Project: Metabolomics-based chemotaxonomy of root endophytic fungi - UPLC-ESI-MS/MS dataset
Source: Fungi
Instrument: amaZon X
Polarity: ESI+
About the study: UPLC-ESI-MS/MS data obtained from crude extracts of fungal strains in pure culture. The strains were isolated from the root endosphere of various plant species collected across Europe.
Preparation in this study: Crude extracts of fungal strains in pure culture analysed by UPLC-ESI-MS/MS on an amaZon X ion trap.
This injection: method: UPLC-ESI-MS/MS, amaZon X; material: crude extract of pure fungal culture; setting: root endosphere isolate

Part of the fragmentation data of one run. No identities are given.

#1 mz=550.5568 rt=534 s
<data>
  <peak x="304.1360" int="18"/>
  <peak x="346.1398" int="12"/>
  <peak x="415.1928" int="6"/>
  <peak x="454.1697" int="6"/>
  <peak x="472.2638" int="8"/>
  <peak x="490.1783" int="16"/>
  <peak x="506.2403" int="7"/>
  <peak x="508.1815" int="8"/>
  <peak x="514.1593" int="19"/>
  <peak x="515.2437" int="7"/>
  <peak x="531.1323" int="7"/>
  <peak x="532.1429" int="100"/>
  <peak x="533.1568" int="47"/>
  <peak x="534.1575" int="15"/>
</data>

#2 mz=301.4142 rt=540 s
<data>
  <peak x="184.8967" int="3"/>
  <peak x="199.1469" int="3"/>
  <peak x="227.0933" int="57"/>
  <peak x="228.1544" int="27"/>
  <peak x="229.1676" int="14"/>
  <peak x="240.0793" int="36"/>
  <peak x="241.2177" int="7"/>
  <peak x="245.1467" int="6"/>
  <peak x="255.1312" int="24"/>
  <peak x="256.0927" int="6"/>
  <peak x="257.1091" int="7"/>
  <peak x="258.1370" int="38"/>
  <peak x="283.1504" int="100"/>
  <peak x="284.1142" int="20"/>
</data>

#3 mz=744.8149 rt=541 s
<data>
  <peak x="546.3781" int="8"/>
  <peak x="603.3388" int="25"/>
  <peak x="604.3227" int="16"/>
  <peak x="617.3232" int="5"/>
  <peak x="631.3491" int="13"/>
  <peak x="659.5029" int="8"/>
  <peak x="660.4044" int="4"/>
  <peak x="716.4920" int="100"/>
  <peak x="717.4650" int="62"/>
  <peak x="718.4399" int="11"/>
  <peak x="725.2170" int="4"/>
  <peak x="726.2670" int="11"/>
  <peak x="726.4628" int="5"/>
  <peak x="727.2770" int="6"/>
</data>

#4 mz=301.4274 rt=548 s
<data>
  <peak x="213.1275" int="4"/>
  <peak x="227.1073" int="61"/>
  <peak x="228.1323" int="42"/>
  <peak x="240.0740" int="32"/>
  <peak x="241.0946" int="10"/>
  <peak x="245.1295" int="6"/>
  <peak x="255.1140" int="16"/>
  <peak x="256.2564" int="4"/>
  <peak x="257.1437" int="9"/>
  <peak x="258.0918" int="32"/>
  <peak x="259.0917" int="5"/>
  <peak x="282.2953" int="8"/>
  <peak x="283.1577" int="100"/>
  <peak x="284.1743" int="14"/>
</data>

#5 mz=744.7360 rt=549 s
<data>
  <peak x="603.3345" int="19"/>
  <peak x="631.3810" int="12"/>
  <peak x="632.3137" int="12"/>
  <peak x="681.1828" int="11"/>
  <peak x="707.2883" int="15"/>
  <peak x="708.4163" int="18"/>
  <peak x="716.4359" int="81"/>
  <peak x="717.4312" int="40"/>
  <peak x="718.5114" int="14"/>
  <peak x="724.2168" int="33"/>
  <peak x="725.2627" int="77"/>
  <peak x="726.3388" int="100"/>
  <peak x="727.3755" int="48"/>
  <peak x="742.3121" int="12"/>
</data>

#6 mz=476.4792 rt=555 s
<data>
  <peak x="217.0109" int="2"/>
  <peak x="234.0284" int="6"/>
  <peak x="241.1982" int="2"/>
  <peak x="269.1768" int="100"/>
  <peak x="270.1719" int="19"/>
  <peak x="353.1950" int="6"/>
  <peak x="354.1815" int="3"/>
  <peak x="432.3330" int="3"/>
  <peak x="441.1812" int="2"/>
  <peak x="457.8978" int="3"/>
  <peak x="458.2890" int="8"/>
  <peak x="459.1788" int="88"/>
  <peak x="460.1342" int="19"/>
</data>

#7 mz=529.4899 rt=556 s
<data>
  <peak x="267.0809" int="14"/>
  <peak x="333.1995" int="15"/>
  <peak x="351.1445" int="37"/>
  <peak x="378.1507" int="16"/>
  <peak x="379.1328" int="14"/>
  <peak x="406.2542" int="22"/>
  <peak x="466.2917" int="18"/>
  <peak x="482.2065" int="25"/>
  <peak x="501.3766" int="18"/>
  <peak x="510.2190" int="50"/>
  <peak x="511.2463" int="61"/>
  <peak x="512.1624" int="100"/>
  <peak x="513.1882" int="38"/>
  <peak x="520.6117" int="13"/>
</data>

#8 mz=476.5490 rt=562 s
<data>
  <peak x="269.1669" int="35"/>
  <peak x="270.1989" int="9"/>
  <peak x="337.2542" int="100"/>
  <peak x="458.1579" int="2"/>
  <peak x="458.7950" int="5"/>
  <peak x="459.1654" int="18"/>
  <peak x="460.1823" int="11"/>
</data>

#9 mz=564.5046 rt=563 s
<data>
  <peak x="205.1040" int="37"/>
  <peak x="233.1234" int="35"/>
  <peak x="247.1448" int="29"/>
  <peak x="261.1214" int="52"/>
  <peak x="304.1157" int="100"/>
  <peak x="315.1673" int="25"/>
  <peak x="318.1281" int="75"/>
  <peak x="358.1366" int="24"/>
  <peak x="360.1691" int="97"/>
  <peak x="429.2060" int="40"/>
  <peak x="457.1750" int="52"/>
  <peak x="458.2131" int="20"/>
  <peak x="546.2115" int="26"/>
  <peak x="547.1787" int="30"/>
</data>

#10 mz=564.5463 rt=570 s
<data>
  <peak x="233.1277" int="36"/>
  <peak x="261.1111" int="52"/>
  <peak x="304.1395" int="100"/>
  <peak x="305.1649" int="30"/>
  <peak x="315.1694" int="43"/>
  <peak x="318.1332" int="45"/>
  <peak x="358.1153" int="32"/>
  <peak x="360.1375" int="77"/>
  <peak x="429.2540" int="30"/>
  <peak x="457.1021" int="33"/>
  <peak x="465.2307" int="30"/>
  <peak x="546.2207" int="58"/>
  <peak x="547.2502" int="45"/>
  <peak x="548.1579" int="69"/>
</data>

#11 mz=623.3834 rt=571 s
<data>
  <peak x="369.2419" int="18"/>
  <peak x="423.1423" int="100"/>
  <peak x="424.0991" int="26"/>
  <peak x="441.0534" int="28"/>
  <peak x="477.2370" int="40"/>
  <peak x="478.2051" int="25"/>
  <peak x="490.1605" int="86"/>
  <peak x="491.2435" int="25"/>
  <peak x="495.1903" int="60"/>
  <peak x="551.1162" int="75"/>
  <peak x="569.1565" int="73"/>
  <peak x="570.1086" int="19"/>
  <peak x="605.2081" int="43"/>
  <peak x="607.2520" int="40"/>
</data>

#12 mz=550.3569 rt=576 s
<data>
  <peak x="243.1435" int="30"/>
  <peak x="244.1677" int="5"/>
  <peak x="257.1965" int="5"/>
  <peak x="267.1341" int="7"/>
  <peak x="285.1108" int="14"/>
  <peak x="492.1642" int="7"/>
  <peak x="504.1767" int="26"/>
  <peak x="505.1841" int="9"/>
  <peak x="514.1888" int="10"/>
  <peak x="515.1974" int="6"/>
  <peak x="516.1815" int="8"/>
  <peak x="532.1646" int="100"/>
  <peak x="533.1814" int="35"/>
  <peak x="534.1738" int="13"/>
</data>

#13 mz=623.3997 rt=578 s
<data>
  <peak x="250.1964" int="4"/>
  <peak x="343.1730" int="4"/>
  <peak x="349.0983" int="8"/>
  <peak x="419.1460" int="6"/>
  <peak x="423.2046" int="6"/>
  <peak x="444.2209" int="6"/>
  <peak x="488.1425" int="8"/>
  <peak x="490.1316" int="5"/>
  <peak x="506.1588" int="7"/>
  <peak x="604.1476" int="18"/>
  <peak x="605.2341" int="11"/>
  <peak x="606.1655" int="10"/>
  <peak x="607.2667" int="6"/>
  <peak x="621.3250" int="100"/>
</data>

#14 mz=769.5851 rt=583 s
<data>
  <peak x="268.0587" int="100"/>
  <peak x="269.0599" int="9"/>
  <peak x="396.2242" int="8"/>
  <peak x="484.2248" int="9"/>
  <peak x="485.3290" int="5"/>
  <peak x="502.2155" int="6"/>
  <peak x="619.2263" int="5"/>
  <peak x="620.2565" int="6"/>
  <peak x="635.1708" int="4"/>
  <peak x="637.2732" int="6"/>
  <peak x="638.2642" int="3"/>
  <peak x="751.2922" int="19"/>
  <peak x="752.3149" int="13"/>
</data>

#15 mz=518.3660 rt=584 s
<data>
  <peak x="269.1971" int="100"/>
  <peak x="270.1943" int="21"/>
  <peak x="457.2472" int="15"/>
  <peak x="472.2175" int="20"/>
  <peak x="482.2055" int="29"/>
  <peak x="483.1811" int="19"/>
  <peak x="484.1985" int="34"/>
  <peak x="485.2068" int="19"/>
  <peak x="498.2393" int="15"/>
  <peak x="499.2792" int="17"/>
  <peak x="500.1936" int="74"/>
  <peak x="501.2024" int="49"/>
  <peak x="502.2364" int="71"/>
  <peak x="503.1906" int="33"/>
</data>

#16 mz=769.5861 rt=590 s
<data>
  <peak x="268.0611" int="100"/>
  <peak x="396.2032" int="7"/>
  <peak x="484.2331" int="10"/>
  <peak x="485.1668" int="7"/>
  <peak x="486.1154" int="6"/>
  <peak x="599.2477" int="7"/>
  <peak x="619.2075" int="7"/>
  <peak x="637.2075" int="9"/>
  <peak x="726.3065" int="8"/>
  <peak x="733.1796" int="9"/>
  <peak x="749.2925" int="52"/>
  <peak x="750.2743" int="35"/>
  <peak x="751.2501" int="51"/>
  <peak x="752.3180" int="28"/>
</data>

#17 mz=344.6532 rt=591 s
<data>
  <peak x="120.1234" int="28"/>
  <peak x="163.0669" int="35"/>
  <peak x="187.2097" int="8"/>
  <peak x="240.1899" int="11"/>
  <peak x="241.1255" int="7"/>
  <peak x="244.9249" int="100"/>
  <peak x="273.0535" int="10"/>
  <peak x="287.1390" int="15"/>
  <peak x="297.1107" int="23"/>
  <peak x="300.2524" int="20"/>
  <peak x="301.8262" int="10"/>
  <peak x="326.1008" int="9"/>
  <peak x="327.1644" int="12"/>
  <peak x="328.2591" int="10"/>
</data>

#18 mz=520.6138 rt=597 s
<data>
  <peak x="484.2192" int="5"/>
  <peak x="485.2014" int="11"/>
  <peak x="486.2230" int="3"/>
  <peak x="502.2184" int="100"/>
  <peak x="503.1852" int="66"/>
  <peak x="504.1994" int="18"/>
</data>

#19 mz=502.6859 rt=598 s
<data>
  <peak x="159.1186" int="12"/>
  <peak x="255.2006" int="19"/>
  <peak x="267.1940" int="30"/>
  <peak x="269.2099" int="17"/>
  <peak x="334.1379" int="13"/>
  <peak x="353.1638" int="12"/>
  <peak x="456.2120" int="67"/>
  <peak x="457.2115" int="49"/>
  <peak x="458.1886" int="17"/>
  <peak x="459.2199" int="38"/>
  <peak x="460.2337" int="13"/>
  <peak x="466.1817" int="22"/>
  <peak x="484.2114" int="100"/>
  <peak x="485.2217" int="59"/>
</data>

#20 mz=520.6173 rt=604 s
<data>
  <peak x="184.0565" int="4"/>
  <peak x="484.2443" int="7"/>
  <peak x="485.2203" int="6"/>
  <peak x="502.2579" int="100"/>
  <peak x="503.1766" int="68"/>
  <peak x="504.2185" int="19"/>
  <peak x="505.1617" int="2"/>
</data>

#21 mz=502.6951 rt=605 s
<data>
  <peak x="255.1736" int="12"/>
  <peak x="267.2485" int="18"/>
  <peak x="269.2030" int="11"/>
  <peak x="295.1812" int="9"/>
  <peak x="334.1717" int="12"/>
  <peak x="353.2072" int="14"/>
  <peak x="456.2567" int="74"/>
  <peak x="457.2471" int="32"/>
  <peak x="458.2651" int="22"/>
  <peak x="459.2154" int="52"/>
  <peak x="460.2215" int="15"/>
  <peak x="467.2249" int="9"/>
  <peak x="484.2339" int="100"/>
  <peak x="485.1993" int="60"/>
</data>

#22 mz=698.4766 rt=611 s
<data>
  <peak x="483.2422" int="9"/>
  <peak x="501.2862" int="34"/>
  <peak x="502.2821" int="11"/>
  <peak x="636.2740" int="10"/>
  <peak x="652.2975" int="10"/>
  <peak x="653.3332" int="6"/>
  <peak x="654.2643" int="72"/>
  <peak x="655.2952" int="30"/>
  <peak x="662.2487" int="15"/>
  <peak x="663.3710" int="7"/>
  <peak x="678.2457" int="9"/>
  <peak x="679.2365" int="6"/>
  <peak x="680.2374" int="100"/>
  <peak x="681.2094" int="46"/>
</data>

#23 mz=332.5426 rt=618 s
<data>
  <peak x="208.9594" int="2"/>
  <peak x="240.2528" int="100"/>
  <peak x="241.2801" int="11"/>
  <peak x="251.9920" int="2"/>
  <peak x="271.1615" int="11"/>
  <peak x="272.0847" int="2"/>
  <peak x="304.1739" int="2"/>
  <peak x="313.1848" int="7"/>
</data>

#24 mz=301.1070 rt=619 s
<data>
  <peak x="170.0219" int="3"/>
  <peak x="189.0763" int="3"/>
  <peak x="215.0216" int="4"/>
  <peak x="227.2294" int="3"/>
  <peak x="245.0172" int="5"/>
  <peak x="255.1384" int="3"/>
  <peak x="263.2988" int="3"/>
  <peak x="271.1674" int="3"/>
  <peak x="281.1254" int="5"/>
  <peak x="282.2343" int="12"/>
  <peak x="283.0576" int="11"/>
  <peak x="283.9977" int="4"/>
  <peak x="284.2870" int="4"/>
  <peak x="299.3583" int="100"/>
</data>

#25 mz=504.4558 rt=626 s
<data>
  <peak x="271.2285" int="75"/>
  <peak x="272.2457" int="14"/>
  <peak x="297.1938" int="15"/>
  <peak x="364.1311" int="5"/>
  <peak x="365.1569" int="12"/>
  <peak x="380.2348" int="9"/>
  <peak x="458.3013" int="9"/>
  <peak x="459.2734" int="18"/>
  <peak x="460.2673" int="9"/>
  <peak x="469.2097" int="8"/>
  <peak x="486.2442" int="72"/>
  <peak x="487.2210" int="100"/>
  <peak x="488.2130" int="28"/>
  <peak x="489.1839" int="4"/>
</data>

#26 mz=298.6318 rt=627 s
<data>
  <peak x="171.1468" int="100"/>
  <peak x="179.1154" int="50"/>
  <peak x="185.1784" int="34"/>
  <peak x="187.0884" int="68"/>
  <peak x="199.9282" int="53"/>
  <peak x="228.9283" int="35"/>
  <peak x="241.2411" int="35"/>
  <peak x="243.9593" int="38"/>
  <peak x="263.2091" int="27"/>
  <peak x="268.2407" int="66"/>
  <peak x="269.2092" int="29"/>
  <peak x="270.2716" int="67"/>
  <peak x="279.2615" int="96"/>
  <peak x="280.2057" int="49"/>
</data>

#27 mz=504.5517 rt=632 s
<data>
  <peak x="269.1328" int="8"/>
  <peak x="271.2414" int="61"/>
  <peak x="272.2408" int="9"/>
  <peak x="297.2188" int="11"/>
  <peak x="364.1628" int="8"/>
  <peak x="365.1275" int="10"/>
  <peak x="380.2214" int="7"/>
  <peak x="458.2070" int="17"/>
  <peak x="459.2435" int="34"/>
  <peak x="460.3190" int="7"/>
  <peak x="469.1655" int="11"/>
  <peak x="486.2473" int="72"/>
  <peak x="487.2252" int="100"/>
  <peak x="488.2398" int="34"/>
</data>

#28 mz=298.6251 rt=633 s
<data>
  <peak x="125.1468" int="45"/>
  <peak x="164.9899" int="30"/>
  <peak x="183.1610" int="100"/>
  <peak x="199.9592" int="46"/>
  <peak x="223.0525" int="27"/>
  <peak x="225.0220" int="27"/>
  <peak x="228.1156" int="88"/>
  <peak x="241.2090" int="25"/>
  <peak x="251.1470" int="25"/>
  <peak x="254.1466" int="45"/>
  <peak x="269.1461" int="38"/>
  <peak x="279.2747" int="86"/>
  <peak x="280.2092" int="51"/>
  <peak x="286.0530" int="34"/>
</data>

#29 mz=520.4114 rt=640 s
<data>
  <peak x="257.2742" int="3"/>
  <peak x="269.2105" int="5"/>
  <peak x="287.2391" int="2"/>
  <peak x="394.2137" int="2"/>
  <peak x="396.1122" int="3"/>
  <peak x="441.2668" int="2"/>
  <peak x="458.3742" int="2"/>
  <peak x="484.2341" int="8"/>
  <peak x="485.1732" int="10"/>
  <peak x="486.3153" int="4"/>
  <peak x="501.2360" int="11"/>
  <peak x="502.2429" int="100"/>
  <peak x="503.1928" int="70"/>
  <peak x="504.2247" int="17"/>
</data>

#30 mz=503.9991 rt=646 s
<data>
  <peak x="255.2126" int="31"/>
  <peak x="269.2608" int="28"/>
  <peak x="271.2508" int="41"/>
  <peak x="279.2366" int="21"/>
  <peak x="297.1971" int="100"/>
  <peak x="298.2087" int="24"/>
  <peak x="340.1915" int="27"/>
  <peak x="380.1717" int="26"/>
  <peak x="394.1930" int="76"/>
  <peak x="395.1954" int="24"/>
  <peak x="396.2388" int="20"/>
  <peak x="484.2554" int="39"/>
  <peak x="485.2284" int="37"/>
  <peak x="486.2282" int="28"/>
</data>

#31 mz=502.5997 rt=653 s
<data>
  <peak x="255.1447" int="44"/>
  <peak x="269.1207" int="36"/>
  <peak x="271.2333" int="44"/>
  <peak x="279.1938" int="24"/>
  <peak x="297.1827" int="100"/>
  <peak x="298.1961" int="31"/>
  <peak x="380.1019" int="24"/>
  <peak x="394.1828" int="87"/>
  <peak x="395.1932" int="36"/>
  <peak x="456.3241" int="23"/>
  <peak x="483.2162" int="50"/>
  <peak x="484.1853" int="71"/>
  <peak x="485.2041" int="40"/>
  <peak x="486.1908" int="22"/>
</data>

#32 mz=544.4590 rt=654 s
<data>
  <peak x="377.2943" int="70"/>
  <peak x="378.3596" int="18"/>
  <peak x="393.2676" int="34"/>
  <peak x="411.2905" int="25"/>
  <peak x="482.1635" int="22"/>
  <peak x="500.2001" int="52"/>
  <peak x="501.1766" int="28"/>
  <peak x="524.3855" int="20"/>
  <peak x="525.3099" int="72"/>
  <peak x="526.3121" int="100"/>
  <peak x="527.3237" int="43"/>
  <peak x="528.2498" int="15"/>
  <peak x="529.2927" int="15"/>
  <peak x="541.8032" int="33"/>
</data>

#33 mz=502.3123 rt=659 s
<data>
  <peak x="202.0674" int="44"/>
  <peak x="271.2248" int="69"/>
  <peak x="297.2205" int="48"/>
  <peak x="394.1840" int="66"/>
  <peak x="421.1704" int="100"/>
  <peak x="422.2578" int="31"/>
  <peak x="457.2279" int="39"/>
  <peak x="458.2305" int="32"/>
  <peak x="482.2396" int="58"/>
  <peak x="483.2712" int="78"/>
  <peak x="484.2413" int="78"/>
  <peak x="485.2079" int="48"/>
  <peak x="486.1836" int="53"/>
  <peak x="487.2318" int="32"/>
</data>

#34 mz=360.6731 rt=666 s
<data>
  <peak x="192.1729" int="3"/>
  <peak x="268.2809" int="100"/>
  <peak x="269.3185" int="14"/>
  <peak x="341.3422" int="9"/>
</data>

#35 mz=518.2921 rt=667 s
<data>
  <peak x="362.0788" int="6"/>
  <peak x="365.3160" int="6"/>
  <peak x="455.1888" int="6"/>
  <peak x="456.2618" int="6"/>
  <peak x="457.2827" int="12"/>
  <peak x="472.2461" int="13"/>
  <peak x="473.2615" int="5"/>
  <peak x="482.1801" int="27"/>
  <peak x="483.1595" int="19"/>
  <peak x="484.1623" int="6"/>
  <peak x="499.1681" int="6"/>
  <peak x="500.2128" int="100"/>
  <peak x="501.1843" int="58"/>
  <peak x="502.2369" int="35"/>
</data>

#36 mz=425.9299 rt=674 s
<data>
  <peak x="265.0579" int="6"/>
  <peak x="281.1242" int="13"/>
  <peak x="283.1462" int="7"/>
  <peak x="337.1663" int="6"/>
  <peak x="338.2406" int="5"/>
  <peak x="365.2142" int="96"/>
  <peak x="366.1403" int="23"/>
  <peak x="379.3271" int="9"/>
  <peak x="380.1027" int="5"/>
  <peak x="389.2401" int="17"/>
  <peak x="391.2151" int="5"/>
  <peak x="407.2220" int="100"/>
  <peak x="408.2885" int="26"/>
  <peak x="409.2629" int="61"/>
</data>

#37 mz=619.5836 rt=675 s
<data>
  <peak x="238.9973" int="2"/>
  <peak x="499.3050" int="100"/>
  <peak x="500.3490" int="39"/>
  <peak x="501.3245" int="7"/>
  <peak x="502.3152" int="2"/>
  <peak x="539.3118" int="18"/>
  <peak x="555.1184" int="6"/>
  <peak x="572.2167" int="2"/>
  <peak x="573.1395" int="3"/>
  <peak x="582.1114" int="2"/>
  <peak x="600.0576" int="2"/>
  <peak x="600.2747" int="5"/>
  <peak x="601.1971" int="6"/>
  <peak x="603.3373" int="6"/>
</data>

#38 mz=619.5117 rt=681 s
<data>
  <peak x="437.2186" int="67"/>
  <peak x="438.2410" int="19"/>
  <peak x="446.9932" int="9"/>
  <peak x="499.3379" int="100"/>
  <peak x="500.3601" int="41"/>
  <peak x="501.2499" int="9"/>
  <peak x="539.3057" int="18"/>
  <peak x="542.1856" int="14"/>
  <peak x="586.2100" int="20"/>
  <peak x="587.2087" int="10"/>
  <peak x="600.3380" int="12"/>
  <peak x="601.1395" int="15"/>
  <peak x="602.2153" int="23"/>
  <peak x="603.2885" int="21"/>
</data>

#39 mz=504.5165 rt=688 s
<data>
  <peak x="187.1454" int="6"/>
  <peak x="255.2122" int="19"/>
  <peak x="269.2299" int="21"/>
  <peak x="279.2198" int="9"/>
  <peak x="297.1835" int="100"/>
  <peak x="298.1833" int="18"/>
  <peak x="381.1348" int="13"/>
  <peak x="382.1754" int="6"/>
  <peak x="436.2332" int="8"/>
  <peak x="445.2415" int="7"/>
  <peak x="469.1960" int="19"/>
  <peak x="486.2471" int="58"/>
  <peak x="487.2015" int="64"/>
  <peak x="488.2065" int="20"/>
</data>

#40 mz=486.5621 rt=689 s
<data>
  <peak x="173.1181" int="5"/>
  <peak x="199.0895" int="8"/>
  <peak x="215.1266" int="5"/>
  <peak x="255.1620" int="9"/>
  <peak x="256.2388" int="4"/>
  <peak x="269.2073" int="52"/>
  <peak x="270.2531" int="5"/>
  <peak x="279.2065" int="10"/>
  <peak x="280.1495" int="4"/>
  <peak x="297.1794" int="100"/>
  <peak x="298.1359" int="15"/>
  <peak x="458.2001" int="28"/>
  <peak x="459.2371" int="8"/>
  <peak x="468.1610" int="5"/>
</data>

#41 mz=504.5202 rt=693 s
<data>
  <peak x="255.2489" int="13"/>
  <peak x="269.2508" int="21"/>
  <peak x="271.2220" int="8"/>
  <peak x="279.1936" int="9"/>
  <peak x="280.1434" int="6"/>
  <peak x="297.2089" int="100"/>
  <peak x="298.2115" int="18"/>
  <peak x="381.1883" int="13"/>
  <peak x="436.2410" int="6"/>
  <peak x="461.2292" int="6"/>
  <peak x="469.2303" int="11"/>
  <peak x="486.2517" int="61"/>
  <peak x="487.1728" int="48"/>
  <peak x="488.1861" int="14"/>
</data>

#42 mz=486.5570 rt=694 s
<data>
  <peak x="159.1310" int="6"/>
  <peak x="161.1984" int="5"/>
  <peak x="173.1735" int="6"/>
  <peak x="213.1282" int="8"/>
  <peak x="241.1759" int="5"/>
  <peak x="255.1447" int="5"/>
  <peak x="269.2032" int="57"/>
  <peak x="270.1822" int="11"/>
  <peak x="279.2260" int="11"/>
  <peak x="297.1716" int="100"/>
  <peak x="298.1696" int="22"/>
  <peak x="458.2086" int="34"/>
  <peak x="459.2466" int="9"/>
  <peak x="468.1625" int="6"/>
</data>

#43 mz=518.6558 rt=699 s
<data>
  <peak x="255.1870" int="26"/>
  <peak x="297.1583" int="26"/>
  <peak x="349.1915" int="37"/>
  <peak x="366.2667" int="19"/>
  <peak x="367.1862" int="100"/>
  <peak x="368.1869" int="32"/>
  <peak x="450.1731" int="85"/>
  <peak x="451.2257" int="23"/>
  <peak x="482.1664" int="30"/>
  <peak x="483.2088" int="25"/>
  <peak x="499.2207" int="19"/>
  <peak x="500.2078" int="75"/>
  <peak x="501.1572" int="40"/>
  <peak x="502.2222" int="55"/>
</data>

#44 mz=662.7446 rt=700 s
<data>
  <peak x="218.0833" int="8"/>
  <peak x="336.1717" int="61"/>
  <peak x="337.1846" int="17"/>
  <peak x="354.1512" int="8"/>
  <peak x="449.2071" int="32"/>
  <peak x="450.1972" int="10"/>
  <peak x="543.4043" int="6"/>
  <peak x="549.2375" int="100"/>
  <peak x="550.2170" int="45"/>
  <peak x="551.2649" int="23"/>
  <peak x="607.3411" int="30"/>
  <peak x="608.2408" int="8"/>
  <peak x="643.3429" int="6"/>
  <peak x="645.3669" int="10"/>
</data>

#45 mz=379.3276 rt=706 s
<data>
  <peak x="145.1399" int="35"/>
  <peak x="185.1004" int="19"/>
  <peak x="199.1741" int="34"/>
  <peak x="213.1779" int="23"/>
  <peak x="253.1535" int="100"/>
  <peak x="254.2253" int="17"/>
  <peak x="255.1992" int="16"/>
  <peak x="269.2027" int="17"/>
  <peak x="281.1986" int="16"/>
  <peak x="283.2070" int="19"/>
  <peak x="293.1895" int="33"/>
  <peak x="295.2006" int="83"/>
  <peak x="309.1853" int="82"/>
  <peak x="310.2749" int="18"/>
</data>

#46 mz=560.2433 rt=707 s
<data>
  <peak x="267.1561" int="9"/>
  <peak x="381.2581" int="16"/>
  <peak x="383.2649" int="21"/>
  <peak x="391.2498" int="41"/>
  <peak x="392.2914" int="16"/>
  <peak x="393.2420" int="23"/>
  <peak x="401.2650" int="23"/>
  <peak x="409.2391" int="26"/>
  <peak x="410.2646" int="15"/>
  <peak x="427.2612" int="98"/>
  <peak x="428.2876" int="22"/>
  <peak x="516.2770" int="14"/>
  <peak x="542.2340" int="100"/>
  <peak x="543.2034" int="30"/>
</data>

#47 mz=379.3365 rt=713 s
<data>
  <peak x="145.1018" int="37"/>
  <peak x="159.1411" int="18"/>
  <peak x="185.1482" int="21"/>
  <peak x="199.1554" int="27"/>
  <peak x="253.1854" int="100"/>
  <peak x="255.1758" int="18"/>
  <peak x="267.1390" int="18"/>
  <peak x="281.2032" int="17"/>
  <peak x="283.1980" int="17"/>
  <peak x="293.2266" int="18"/>
  <peak x="295.1883" int="81"/>
  <peak x="309.2397" int="93"/>
  <peak x="310.2505" int="19"/>
  <peak x="323.2815" int="18"/>
</data>

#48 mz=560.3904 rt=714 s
<data>
  <peak x="364.3460" int="53"/>
  <peak x="381.2687" int="20"/>
  <peak x="391.2419" int="42"/>
  <peak x="393.3517" int="34"/>
  <peak x="401.2059" int="20"/>
  <peak x="409.2198" int="44"/>
  <peak x="427.2879" int="98"/>
  <peak x="428.3643" int="27"/>
  <peak x="504.2187" int="25"/>
  <peak x="514.1842" int="53"/>
  <peak x="516.1523" int="21"/>
  <peak x="541.2433" int="31"/>
  <peak x="542.2250" int="100"/>
  <peak x="543.3010" int="74"/>
</data>

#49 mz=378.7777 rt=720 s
<data>
  <peak x="157.1290" int="49"/>
  <peak x="159.1040" int="78"/>
  <peak x="171.1363" int="100"/>
  <peak x="183.1288" int="19"/>
  <peak x="185.0988" int="19"/>
  <peak x="197.1371" int="40"/>
  <peak x="199.0500" int="23"/>
  <peak x="211.1366" int="14"/>
  <peak x="251.1129" int="41"/>
  <peak x="253.1885" int="77"/>
  <peak x="283.2014" int="19"/>
  <peak x="293.1608" int="47"/>
  <peak x="294.1712" int="17"/>
  <peak x="295.2006" int="14"/>
</data>

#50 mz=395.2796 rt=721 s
<data>
  <peak x="241.1579" int="14"/>
  <peak x="251.1385" int="37"/>
  <peak x="252.1208" int="10"/>
  <peak x="269.1815" int="38"/>
  <peak x="293.1897" int="35"/>
  <peak x="294.1700" int="9"/>
  <peak x="307.2095" int="29"/>
  <peak x="311.1943" int="100"/>
  <peak x="312.1989" int="28"/>
  <peak x="325.1920" int="24"/>
  <peak x="337.2933" int="9"/>
  <peak x="376.2466" int="9"/>
  <peak x="377.2765" int="81"/>
  <peak x="378.2989" int="25"/>
</data>

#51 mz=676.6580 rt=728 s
<data>
  <peak x="297.1132" int="6"/>
  <peak x="336.1498" int="69"/>
  <peak x="337.1213" int="16"/>
  <peak x="350.1785" int="36"/>
  <peak x="354.0571" int="8"/>
  <peak x="449.1997" int="22"/>
  <peak x="450.2019" int="8"/>
  <peak x="463.2550" int="26"/>
  <peak x="549.1792" int="59"/>
  <peak x="550.2551" int="12"/>
  <peak x="563.2531" int="100"/>
  <peak x="564.2401" int="39"/>
  <peak x="565.1805" int="9"/>
  <peak x="633.9304" int="4"/>
</data>

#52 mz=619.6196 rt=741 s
<data>
  <peak x="242.0740" int="10"/>
  <peak x="313.2375" int="7"/>
  <peak x="323.1260" int="6"/>
  <peak x="337.0602" int="5"/>
  <peak x="485.1559" int="8"/>
  <peak x="499.3051" int="15"/>
  <peak x="539.3318" int="6"/>
  <peak x="572.3619" int="8"/>
  <peak x="575.3799" int="7"/>
  <peak x="600.2823" int="7"/>
  <peak x="601.2115" int="100"/>
  <peak x="602.2637" int="51"/>
  <peak x="603.1971" int="28"/>
  <peak x="604.1010" int="5"/>
</data>

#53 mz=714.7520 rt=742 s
<data>
  <peak x="333.1840" int="2"/>
  <peak x="334.0752" int="4"/>
  <peak x="493.3124" int="2"/>
  <peak x="623.3603" int="4"/>
  <peak x="640.3344" int="29"/>
  <peak x="641.3649" int="12"/>
  <peak x="642.4138" int="3"/>
  <peak x="669.3492" int="4"/>
  <peak x="692.5969" int="4"/>
  <peak x="695.3936" int="10"/>
  <peak x="696.3647" int="100"/>
  <peak x="696.7986" int="7"/>
  <peak x="697.3472" int="57"/>
  <peak x="698.1895" int="3"/>
</data>

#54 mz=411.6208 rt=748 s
<data>
  <peak x="198.1531" int="5"/>
  <peak x="199.1345" int="3"/>
  <peak x="241.1554" int="3"/>
  <peak x="254.2015" int="3"/>
  <peak x="337.2075" int="11"/>
  <peak x="338.2072" int="3"/>
  <peak x="340.2384" int="5"/>
  <peak x="355.2091" int="32"/>
  <peak x="356.2335" int="8"/>
  <peak x="365.3047" int="4"/>
  <peak x="366.3540" int="2"/>
  <peak x="393.2870" int="100"/>
  <peak x="394.2445" int="28"/>
  <peak x="395.2759" int="4"/>
</data>

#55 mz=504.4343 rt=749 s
<data>
  <peak x="216.0678" int="40"/>
  <peak x="234.0574" int="13"/>
  <peak x="271.1869" int="62"/>
  <peak x="272.3024" int="19"/>
  <peak x="297.2020" int="28"/>
  <peak x="298.1992" int="23"/>
  <peak x="337.2166" int="18"/>
  <peak x="380.2308" int="16"/>
  <peak x="381.2081" int="35"/>
  <peak x="443.3167" int="13"/>
  <peak x="459.1748" int="17"/>
  <peak x="469.2382" int="21"/>
  <peak x="486.2384" int="100"/>
  <peak x="487.2110" int="70"/>
</data>

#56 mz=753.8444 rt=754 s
<data>
  <peak x="250.1581" int="9"/>
  <peak x="271.2345" int="7"/>
  <peak x="380.2556" int="24"/>
  <peak x="381.2404" int="10"/>
  <peak x="486.2307" int="26"/>
  <peak x="487.2251" int="11"/>
  <peak x="554.2411" int="9"/>
  <peak x="555.3380" int="3"/>
  <peak x="630.3060" int="5"/>
  <peak x="718.3687" int="23"/>
  <peak x="719.3298" int="13"/>
  <peak x="735.3823" int="100"/>
  <peak x="736.3617" int="97"/>
  <peak x="737.3384" int="25"/>
</data>

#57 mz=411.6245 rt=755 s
<data>
  <peak x="198.0593" int="6"/>
  <peak x="199.1476" int="5"/>
  <peak x="241.1624" int="2"/>
  <peak x="337.2482" int="9"/>
  <peak x="340.1734" int="6"/>
  <peak x="342.2159" int="3"/>
  <peak x="355.2012" int="31"/>
  <peak x="356.2183" int="8"/>
  <peak x="393.2693" int="100"/>
  <peak x="394.2516" int="28"/>
  <peak x="395.2473" int="10"/>
</data>

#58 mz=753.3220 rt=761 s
<data>
  <peak x="271.2590" int="2"/>
  <peak x="297.2059" int="2"/>
  <peak x="553.3194" int="3"/>
  <peak x="554.2705" int="10"/>
  <peak x="555.2640" int="4"/>
  <peak x="571.2642" int="3"/>
  <peak x="628.3113" int="2"/>
  <peak x="665.3427" int="2"/>
  <peak x="716.4250" int="3"/>
  <peak x="733.5659" int="22"/>
  <peak x="734.4034" int="100"/>
  <peak x="735.2977" int="56"/>
  <peak x="736.3273" int="18"/>
  <peak x="737.3342" int="4"/>
</data>

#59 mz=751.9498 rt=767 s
<data>
  <peak x="463.1992" int="3"/>
  <peak x="553.2551" int="2"/>
  <peak x="554.2565" int="11"/>
  <peak x="555.2334" int="3"/>
  <peak x="571.2977" int="2"/>
  <peak x="733.4380" int="17"/>
  <peak x="734.3476" int="100"/>
  <peak x="735.2986" int="48"/>
  <peak x="736.2982" int="10"/>
</data>

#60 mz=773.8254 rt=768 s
<data>
  <peak x="272.1578" int="77"/>
  <peak x="485.1890" int="10"/>
  <peak x="503.1573" int="100"/>
  <peak x="504.1577" int="29"/>
  <peak x="506.2769" int="12"/>
  <peak x="524.2317" int="23"/>
  <peak x="575.2425" int="13"/>
  <peak x="593.2457" int="28"/>
  <peak x="705.2910" int="19"/>
  <peak x="729.3937" int="23"/>
  <peak x="730.3915" int="22"/>
  <peak x="753.3073" int="11"/>
  <peak x="755.3804" int="30"/>
  <peak x="756.3300" int="20"/>
</data>
